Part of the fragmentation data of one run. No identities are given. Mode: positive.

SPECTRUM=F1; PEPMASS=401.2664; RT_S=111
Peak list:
moz:401.269 | y:100;
moz:343.194 | y:20;
moz:341.186 | y:7;
moz:289.070 | y:7;
moz:281.181 | y:6;
moz:383.327 | y:3;
moz:240.234 | y:3;
moz:301.143 | y:2;
moz:299.197 | y:2;
moz:341.277 | y:2;
moz:59.064 | y:1;
moz:299.185 | y:1;
moz:261.156 | y:1;
moz:85.030 | y:1;
moz:149.021 | y:1
$$$$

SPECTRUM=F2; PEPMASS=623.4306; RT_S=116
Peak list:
moz:343.196 | y:100;
moz:184.073 | y:40;
moz:185.076 | y:9;
moz:522.351 | y:7;
moz:361.208 | y:6;
moz:522.364 | y:4;
moz:510.346 | y:3;
moz:563.298 | y:2;
moz:483.275 | y:2
$$$$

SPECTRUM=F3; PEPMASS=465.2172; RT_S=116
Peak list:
moz:235.148 | y:100;
moz:331.147 | y:65;
moz:237.164 | y:38;
moz:465.222 | y:33;
moz:220.124 | y:31;
moz:313.142 | y:13;
moz:197.073 | y:12;
moz:281.110 | y:12;
moz:119.085 | y:11;
moz:405.241 | y:9;
moz:223.151 | y:8;
moz:131.086 | y:7;
moz:208.129 | y:6;
moz:259.009 | y:5;
moz:236.153 | y:4;
moz:167.063 | y:4;
moz:299.117 | y:4;
moz:256.074 | y:4
$$$$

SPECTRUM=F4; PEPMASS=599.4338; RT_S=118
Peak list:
moz:599.432 | y:100;
moz:319.194 | y:72;
moz:337.204 | y:23;
moz:512.363 | y:17;
moz:364.194 | y:12;
moz:526.290 | y:12;
moz:511.355 | y:11;
moz:184.073 | y:7;
moz:470.239 | y:6;
moz:582.353 | y:5;
moz:458.765 | y:5;
moz:219.177 | y:4;
moz:435.170 | y:4;
moz:179.110 | y:3;
moz:510.359 | y:3;
moz:470.222 | y:3;
moz:529.326 | y:2;
moz:529.338 | y:2
$$$$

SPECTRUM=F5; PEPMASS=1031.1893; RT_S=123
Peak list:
moz:1031.192 | y:100;
moz:510.350 | y:6;
moz:1019.753 | y:5;
moz:1020.696 | y:5;
moz:511.360 | y:3;
moz:532.316 | y:2;
moz:473.257 | y:2;
moz:104.107 | y:2;
moz:1019.671 | y:1;
moz:522.358 | y:1;
moz:511.341 | y:1;
moz:548.326 | y:1;
moz:524.381 | y:1;
moz:522.376 | y:1;
moz:492.335 | y:1;
moz:866.486 | y:1;
moz:532.355 | y:1
$$$$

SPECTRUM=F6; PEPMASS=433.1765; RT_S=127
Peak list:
moz:377.093 | y:100;
moz:335.179 | y:55;
moz:321.030 | y:54;
moz:279.115 | y:36;
moz:223.052 | y:36;
moz:271.206 | y:27;
moz:215.143 | y:21;
moz:244.998 | y:19;
moz:147.117 | y:17;
moz:159.080 | y:8;
moz:57.072 | y:7;
moz:243.174 | y:6;
moz:205.041 | y:6;
moz:147.020 | y:5;
moz:213.164 | y:5;
moz:193.041 | y:4;
moz:241.063 | y:4;
moz:83.051 | y:3
$$$$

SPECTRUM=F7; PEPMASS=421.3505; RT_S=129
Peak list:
moz:239.148 | y:100;
moz:361.218 | y:26;
moz:275.015 | y:15;
moz:133.085 | y:12;
moz:89.063 | y:12;
moz:256.967 | y:12;
moz:177.087 | y:10;
moz:258.993 | y:6;
moz:240.984 | y:6;
moz:177.108 | y:5;
moz:172.953 | y:5;
moz:386.357 | y:4;
moz:59.061 | y:3
$$$$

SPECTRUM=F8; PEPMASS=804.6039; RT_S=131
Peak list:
moz:804.606 | y:100;
moz:591.359 | y:11;
moz:786.529 | y:3;
moz:547.354 | y:3;
moz:133.086 | y:2;
moz:177.112 | y:2;
moz:543.353 | y:2;
moz:787.567 | y:1;
moz:548.356 | y:1;
moz:221.137 | y:1;
moz:184.075 | y:1;
moz:89.060 | y:1;
moz:546.344 | y:1;
moz:353.216 | y:1;
moz:341.310 | y:1;
moz:548.301 | y:1;
moz:787.598 | y:1;
moz:549.311 | y:1
$$$$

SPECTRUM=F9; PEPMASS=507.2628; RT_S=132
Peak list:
moz:490.220 | y:100;
moz:434.158 | y:93;
moz:378.095 | y:75;
moz:377.091 | y:37;
moz:321.029 | y:23;
moz:433.152 | y:23;
moz:322.032 | y:21;
moz:336.182 | y:10;
moz:147.021 | y:7;
moz:280.118 | y:4;
moz:272.208 | y:3;
moz:335.177 | y:3;
moz:279.114 | y:3;
moz:224.055 | y:3;
moz:489.220 | y:2
$$$$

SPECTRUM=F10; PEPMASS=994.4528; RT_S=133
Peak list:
moz:489.215 | y:100;
moz:433.154 | y:55;
moz:994.453 | y:48;
moz:506.242 | y:41;
moz:377.092 | y:23;
moz:865.294 | y:17;
moz:977.419 | y:16;
moz:546.361 | y:8;
moz:921.360 | y:6;
moz:321.025 | y:4;
moz:865.342 | y:4;
moz:921.375 | y:4;
moz:977.464 | y:4;
moz:547.347 | y:3;
moz:464.310 | y:3;
moz:608.621 | y:2;
moz:580.357 | y:2;
moz:546.340 | y:2
$$$$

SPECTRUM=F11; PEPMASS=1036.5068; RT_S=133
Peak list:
moz:531.274 | y:100;
moz:548.298 | y:48;
moz:1036.504 | y:35;
moz:397.201 | y:6;
moz:119.085 | y:4;
moz:411.182 | y:3;
moz:547.352 | y:2;
moz:547.269 | y:2
$$$$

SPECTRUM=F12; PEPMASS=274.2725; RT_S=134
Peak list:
moz:257.249 | y:100;
moz:239.161 | y:64;
moz:175.146 | y:28;
moz:153.122 | y:26;
moz:175.079 | y:18;
moz:133.103 | y:16;
moz:115.021 | y:15;
moz:257.178 | y:11
$$$$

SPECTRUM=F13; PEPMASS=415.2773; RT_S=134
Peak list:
moz:295.195 | y:100;
moz:415.283 | y:66;
moz:313.205 | y:44;
moz:355.217 | y:31;
moz:373.225 | y:11;
moz:331.215 | y:4;
moz:303.085 | y:2
$$$$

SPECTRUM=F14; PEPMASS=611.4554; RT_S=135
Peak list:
moz:551.436 | y:100;
moz:524.370 | y:88;
moz:295.194 | y:86;
moz:313.204 | y:40;
moz:184.074 | y:29;
moz:611.458 | y:27;
moz:569.442 | y:15;
moz:355.216 | y:11;
moz:553.256 | y:5;
moz:331.210 | y:5;
moz:562.314 | y:4;
moz:506.365 | y:4;
moz:551.307 | y:4;
moz:373.235 | y:3;
moz:594.476 | y:2;
moz:558.452 | y:2
$$$$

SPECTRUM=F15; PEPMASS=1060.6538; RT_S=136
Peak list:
moz:530.378 | y:100;
moz:1060.644 | y:37;
moz:471.308 | y:7;
moz:804.584 | y:7;
moz:1047.724 | y:6;
moz:524.369 | y:6;
moz:529.387 | y:4;
moz:804.548 | y:4;
moz:547.360 | y:3;
moz:184.070 | y:2;
moz:546.344 | y:2;
moz:1057.274 | y:2
$$$$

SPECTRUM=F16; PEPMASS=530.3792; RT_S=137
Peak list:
moz:530.379 | y:100;
moz:471.304 | y:35;
moz:341.304 | y:12;
moz:347.313 | y:4;
moz:427.279 | y:2;
moz:104.107 | y:2;
moz:274.274 | y:1;
moz:131.007 | y:1;
moz:86.097 | y:1
$$$$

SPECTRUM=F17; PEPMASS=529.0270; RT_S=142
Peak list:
moz:186.076 | y:100;
moz:184.075 | y:59;
moz:470.297 | y:58;
moz:470.319 | y:51;
moz:185.077 | y:47;
moz:471.318 | y:38;
moz:525.369 | y:35;
moz:124.999 | y:34;
moz:104.106 | y:31;
moz:187.088 | y:24;
moz:510.381 | y:21;
moz:526.374 | y:20;
moz:341.305 | y:19;
moz:105.110 | y:18;
moz:188.077 | y:14;
moz:346.313 | y:13;
moz:342.306 | y:13;
moz:511.351 | y:12
$$$$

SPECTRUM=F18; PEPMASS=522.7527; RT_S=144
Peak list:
moz:184.074 | y:100;
moz:504.353 | y:62;
moz:104.109 | y:41;
moz:506.367 | y:17;
moz:125.001 | y:17;
moz:504.334 | y:15;
moz:86.100 | y:10;
moz:339.289 | y:8;
moz:166.059 | y:7;
moz:86.096 | y:4
$$$$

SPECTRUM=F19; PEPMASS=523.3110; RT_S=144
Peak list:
moz:184.072 | y:100;
moz:505.341 | y:30;
moz:506.351 | y:21;
moz:104.108 | y:15;
moz:185.077 | y:13;
moz:506.368 | y:13;
moz:403.220 | y:11;
moz:185.105 | y:10;
moz:166.060 | y:7;
moz:86.093 | y:7;
moz:59.060 | y:4;
moz:105.123 | y:4;
moz:124.995 | y:2
$$$$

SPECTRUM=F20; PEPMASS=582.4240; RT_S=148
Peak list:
moz:524.371 | y:100;
moz:184.073 | y:11;
moz:582.423 | y:10;
moz:506.359 | y:7;
moz:104.108 | y:3
$$$$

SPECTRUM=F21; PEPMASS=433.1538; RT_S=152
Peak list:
moz:433.156 | y:100;
moz:377.089 | y:25;
moz:321.028 | y:19;
moz:416.215 | y:18;
moz:335.180 | y:12;
moz:279.113 | y:11;
moz:223.058 | y:5;
moz:377.109 | y:5;
moz:271.202 | y:5;
moz:215.144 | y:5;
moz:119.085 | y:4;
moz:244.996 | y:3;
moz:151.009 | y:3;
moz:175.025 | y:3;
moz:147.115 | y:3;
moz:373.232 | y:2;
moz:371.221 | y:2;
moz:184.074 | y:2
$$$$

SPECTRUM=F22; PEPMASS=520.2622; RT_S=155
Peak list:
moz:503.231 | y:100;
moz:377.092 | y:88;
moz:433.155 | y:46;
moz:321.028 | y:33;
moz:520.262 | y:25;
moz:184.073 | y:8;
moz:147.022 | y:7;
moz:459.217 | y:7;
moz:433.191 | y:4;
moz:175.017 | y:4;
moz:447.160 | y:3;
moz:335.192 | y:3;
moz:321.053 | y:2
$$$$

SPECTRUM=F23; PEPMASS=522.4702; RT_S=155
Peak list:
moz:184.073 | y:100;
moz:88.114 | y:61;
moz:505.236 | y:56;
moz:504.341 | y:49;
moz:378.093 | y:35;
moz:379.104 | y:29;
moz:104.108 | y:29;
moz:449.171 | y:16;
moz:491.793 | y:13;
moz:449.111 | y:13;
moz:449.141 | y:13;
moz:505.207 | y:10;
moz:125.004 | y:10;
moz:487.296 | y:10;
moz:477.228 | y:7;
moz:184.094 | y:6;
moz:459.227 | y:5;
moz:104.119 | y:5
$$$$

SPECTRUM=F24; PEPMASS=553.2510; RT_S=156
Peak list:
moz:553.255 | y:100;
moz:184.074 | y:20;
moz:535.392 | y:7;
moz:185.077 | y:6;
moz:104.109 | y:5;
moz:419.177 | y:2;
moz:370.342 | y:1;
moz:551.627 | y:1;
moz:105.112 | y:1;
moz:124.999 | y:1;
moz:419.196 | y:1
$$$$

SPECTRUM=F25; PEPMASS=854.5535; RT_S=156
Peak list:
moz:854.550 | y:100;
moz:836.544 | y:30;
moz:818.530 | y:11;
moz:184.073 | y:11;
moz:637.307 | y:8;
moz:735.273 | y:6;
moz:794.309 | y:3;
moz:654.336 | y:3;
moz:630.409 | y:2;
moz:800.529 | y:2;
moz:736.288 | y:1;
moz:753.279 | y:1;
moz:700.437 | y:1;
moz:659.292 | y:1;
moz:525.385 | y:1;
moz:524.366 | y:1;
moz:738.469 | y:1;
moz:655.346 | y:1
$$$$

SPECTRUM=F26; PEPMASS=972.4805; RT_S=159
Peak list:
moz:637.305 | y:100;
moz:654.333 | y:37;
moz:972.484 | y:19;
moz:581.244 | y:19;
moz:638.311 | y:7;
moz:525.180 | y:3
$$$$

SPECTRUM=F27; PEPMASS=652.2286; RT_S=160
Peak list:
moz:635.291 | y:100;
moz:184.074 | y:33;
moz:637.309 | y:6;
moz:579.231 | y:6;
moz:185.081 | y:3
$$$$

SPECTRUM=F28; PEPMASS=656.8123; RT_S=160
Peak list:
moz:639.311 | y:100;
moz:583.250 | y:45;
moz:582.246 | y:11;
moz:527.186 | y:10;
moz:637.305 | y:8;
moz:640.315 | y:7;
moz:526.185 | y:5;
moz:581.243 | y:3;
moz:638.313 | y:3;
moz:584.253 | y:2
$$$$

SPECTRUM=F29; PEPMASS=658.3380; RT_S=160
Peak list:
moz:641.317 | y:100;
moz:585.254 | y:27;
moz:658.342 | y:24;
moz:584.257 | y:14;
moz:640.307 | y:7;
moz:583.254 | y:5;
moz:529.188 | y:5;
moz:639.315 | y:4;
moz:528.189 | y:4;
moz:638.304 | y:3;
moz:582.248 | y:3;
moz:527.186 | y:2
$$$$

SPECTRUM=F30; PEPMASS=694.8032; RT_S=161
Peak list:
moz:637.307 | y:100;
moz:694.801 | y:72;
moz:686.286 | y:49;
moz:581.239 | y:41;
moz:656.277 | y:22;
moz:665.291 | y:11;
moz:579.537 | y:11;
moz:59.063 | y:9;
moz:525.185 | y:8;
moz:677.404 | y:8;
moz:676.444 | y:7;
moz:654.327 | y:5;
moz:469.104 | y:4;
moz:679.205 | y:4;
moz:637.253 | y:3;
moz:184.070 | y:3;
moz:659.452 | y:3;
moz:658.243 | y:3
$$$$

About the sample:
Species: Rattus norvegicus
Genotype: low capacity runner
Treatment: ad libitum feeding
Material: plasma
Method: reversed phase LC-QTOF
Feeding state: Fed
Time: 52 weeks of diet
Data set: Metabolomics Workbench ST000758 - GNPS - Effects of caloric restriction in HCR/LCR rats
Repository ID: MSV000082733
